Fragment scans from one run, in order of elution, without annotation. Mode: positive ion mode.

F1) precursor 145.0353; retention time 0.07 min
pk 62.9296 11
pk 84.9599 73
pk 97.0077 8
pk 102.9703 13
pk 103.9558 7
pk 121.9663 61
pk 122.0193 100

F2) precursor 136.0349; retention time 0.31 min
pk 72.9375 3
pk 75.9357 8
pk 76.9332 15
pk 84.9599 30
pk 90.9478 3
pk 97.0078 10
pk 99.0037 15
pk 102.9705 3
pk 113.0190 40
pk 117.9598 10
pk 121.0884 3
pk 122.0194 100
pk 136.0350 30

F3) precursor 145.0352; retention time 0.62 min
pk 62.9294 8
pk 84.9599 53
pk 97.0080 7
pk 102.9705 8
pk 103.9556 8
pk 121.9663 53
pk 122.0193 100

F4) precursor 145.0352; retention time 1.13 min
pk 62.9295 11
pk 84.9599 65
pk 85.9634 4
pk 97.0078 7
pk 102.9704 10
pk 103.9556 7
pk 121.9663 63
pk 122.0193 100

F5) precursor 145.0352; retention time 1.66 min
pk 62.9295 11
pk 84.9599 64
pk 97.0078 5
pk 102.9703 10
pk 103.9558 6
pk 121.9663 51
pk 122.0194 100

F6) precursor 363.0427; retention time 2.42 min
pk 54.0048 4
pk 84.9600 7
pk 167.9160 4
pk 180.0447 5
pk 181.9613 4
pk 198.0548 5
pk 208.0399 22
pk 226.0499 6
pk 335.0478 41
pk 336.0551 5
pk 353.0591 100
pk 354.0631 6
pk 363.0436 52

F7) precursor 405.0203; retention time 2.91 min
pk 75.9300 5
pk 84.9871 5
pk 159.9763 5
pk 306.8250 6
pk 340.9808 11
pk 358.9891 100
pk 377.0004 21
pk 381.9303 6

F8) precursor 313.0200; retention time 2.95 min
pk 65.0393 12
pk 84.9601 10
pk 93.0340 14
pk 120.0444 20
pk 130.0172 13
pk 136.0395 25
pk 138.0553 4
pk 148.0512 18
pk 174.9004 4
pk 184.0065 100
pk 185.0104 4
pk 192.9105 15
pk 248.8999 24
pk 266.9117 12

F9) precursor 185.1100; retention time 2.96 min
pk 84.9599 100
pk 102.9704 15
pk 120.9808 4
pk 125.9866 8
pk 143.9967 18
pk 162.0075 8

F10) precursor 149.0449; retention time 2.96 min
pk 57.9855 32
pk 89.9400 64
pk 107.9505 85
pk 121.0280 58
pk 125.9613 78
pk 126.0554 43
pk 130.9667 65
pk 144.0047 52
pk 149.0443 100

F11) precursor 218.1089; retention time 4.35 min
pk 202.0779 2
pk 203.0857 26
pk 204.0888 2
pk 218.1093 100

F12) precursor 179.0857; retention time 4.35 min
pk 56.9654 14
pk 58.0657 1
pk 72.9376 2
pk 97.9915 8
pk 113.9638 3
pk 116.0022 6
pk 119.0490 3
pk 131.9748 1
pk 134.0127 2
pk 155.9753 1
pk 179.0856 100

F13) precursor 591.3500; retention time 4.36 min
pk 91.0544 5
pk 105.0698 4
pk 117.0699 3
pk 233.1324 18
pk 278.1902 100
pk 279.1943 10

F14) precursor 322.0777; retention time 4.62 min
pk 281.0503 14
pk 283.0301 15
pk 299.0616 100
pk 299.0955 3
pk 300.0611 15

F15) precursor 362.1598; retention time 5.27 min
pk 68.9021 4
pk 90.9766 11
pk 91.9122 7
pk 158.9647 21
pk 246.1128 5
pk 306.1321 6
pk 355.7342 6
pk 362.1601 100

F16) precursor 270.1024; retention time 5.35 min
pk 184.1121 5
pk 185.1155 17
pk 186.1193 2
pk 212.1071 8
pk 213.1104 39
pk 214.1136 8
pk 241.1056 4
pk 270.1025 100

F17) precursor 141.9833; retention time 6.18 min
pk 56.9656 3
pk 58.9613 5
pk 59.9309 10
pk 60.0451 4
pk 60.9583 6
pk 70.0130 28
pk 72.9377 5
pk 75.1001 6
pk 79.0181 100
pk 88.0233 41
pk 113.9639 6
pk 118.9675 63
pk 120.0245 4

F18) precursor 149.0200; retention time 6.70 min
pk 53.0303 3
pk 79.8831 3
pk 80.9481 5
pk 81.9661 4
pk 121.0286 29
pk 123.9642 4
pk 124.9684 4
pk 149.0235 100

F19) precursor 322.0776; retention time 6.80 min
pk 281.0518 11
pk 283.0306 15
pk 299.0612 100
pk 300.0612 12

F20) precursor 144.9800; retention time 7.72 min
pk 62.9295 19
pk 103.9557 13
pk 121.9663 100
pk 144.9824 6

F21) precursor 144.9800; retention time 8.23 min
pk 62.9295 20
pk 103.9557 12
pk 121.9663 100
pk 144.9823 6

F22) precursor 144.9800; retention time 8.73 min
pk 62.9295 20
pk 103.9557 12
pk 121.9663 100
pk 144.9824 6

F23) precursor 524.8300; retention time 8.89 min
pk 91.9105 7
pk 184.8895 100
pk 252.8759 68
pk 299.8546 6
pk 320.8640 35

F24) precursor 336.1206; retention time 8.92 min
pk 60.8869 4
pk 64.9779 100
pk 90.9768 48
pk 110.0735 4
pk 121.0075 6
pk 158.9642 16
pk 200.9515 16
pk 251.9977 5
pk 336.1222 41

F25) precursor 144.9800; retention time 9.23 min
pk 62.9295 20
pk 103.9556 12
pk 121.9662 100
pk 144.9823 6

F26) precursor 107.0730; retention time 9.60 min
pk 50.9311 7
pk 91.1248 7
pk 107.0730 100

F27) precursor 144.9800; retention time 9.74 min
pk 62.9295 18
pk 103.9556 12
pk 121.9663 100
pk 144.9823 6

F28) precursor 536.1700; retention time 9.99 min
pk 73.0472 11
pk 91.0575 21
pk 149.0449 19
pk 167.0557 42
pk 195.9706 7
pk 223.0639 5
pk 225.0439 6
pk 239.0954 9
pk 263.9586 7
pk 281.0506 11
pk 283.0302 4
pk 299.0616 100
pk 300.0622 13
pk 344.9769 12
pk 359.0284 7
pk 415.0369 9

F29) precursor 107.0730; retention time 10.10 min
pk 53.0392 6
pk 69.0784 5
pk 75.0006 6
pk 79.0545 8
pk 107.0730 100

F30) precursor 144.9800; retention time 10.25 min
pk 62.9295 20
pk 103.9557 12
pk 121.9663 100
pk 144.9823 6

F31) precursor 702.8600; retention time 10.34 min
pk 90.9768 72
pk 91.9115 5
pk 119.8608 5
pk 158.9643 72
pk 226.9517 100
pk 294.9384 7
pk 362.9281 7
pk 564.6771 5
pk 673.9636 5

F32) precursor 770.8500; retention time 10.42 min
pk 90.9766 60
pk 91.9107 16
pk 152.1926 6
pk 158.9643 60
pk 218.0171 7
pk 226.9518 100
pk 334.2503 7
pk 339.2675 7
pk 429.3105 8
pk 452.1592 8
pk 576.0765 8

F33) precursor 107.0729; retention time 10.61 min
pk 68.7799 5
pk 69.1917 5
pk 92.0494 5
pk 98.3112 5
pk 107.0731 100

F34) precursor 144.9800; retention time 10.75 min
pk 62.9295 18
pk 103.9556 13
pk 121.9662 100
pk 144.9822 7

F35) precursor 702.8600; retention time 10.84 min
pk 90.9768 51
pk 158.9641 69
pk 226.9518 100
pk 373.7060 6
pk 622.0640 6

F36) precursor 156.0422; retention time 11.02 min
pk 51.9822 6
pk 72.0600 5
pk 74.0969 11
pk 87.9774 7
pk 114.0917 24
pk 115.9643 7
pk 123.0546 6
pk 130.0639 8
pk 156.0421 100

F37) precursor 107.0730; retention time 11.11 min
pk 80.1041 5
pk 92.0493 7
pk 107.0731 100

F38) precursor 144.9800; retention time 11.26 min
pk 62.9295 19
pk 103.9557 12
pk 121.9663 100
pk 144.9823 6

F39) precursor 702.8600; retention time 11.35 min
pk 90.9768 42
pk 158.9643 62
pk 178.1870 4
pk 226.9520 100
pk 362.9279 7
pk 462.0219 5
pk 514.2083 5
pk 548.3086 4

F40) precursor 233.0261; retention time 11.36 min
pk 58.9876 4
pk 60.9021 5
pk 87.9770 55
pk 104.0084 100
pk 105.0036 11
pk 117.0804 6
pk 147.0137 14
pk 219.9286 5

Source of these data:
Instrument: Q Exactive
Preparation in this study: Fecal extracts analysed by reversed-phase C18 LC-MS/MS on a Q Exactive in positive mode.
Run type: standard
Study: ONR Primary - Rat - fecal
Keywords: ONR, Stool, metabolomics, sleep, GNPS
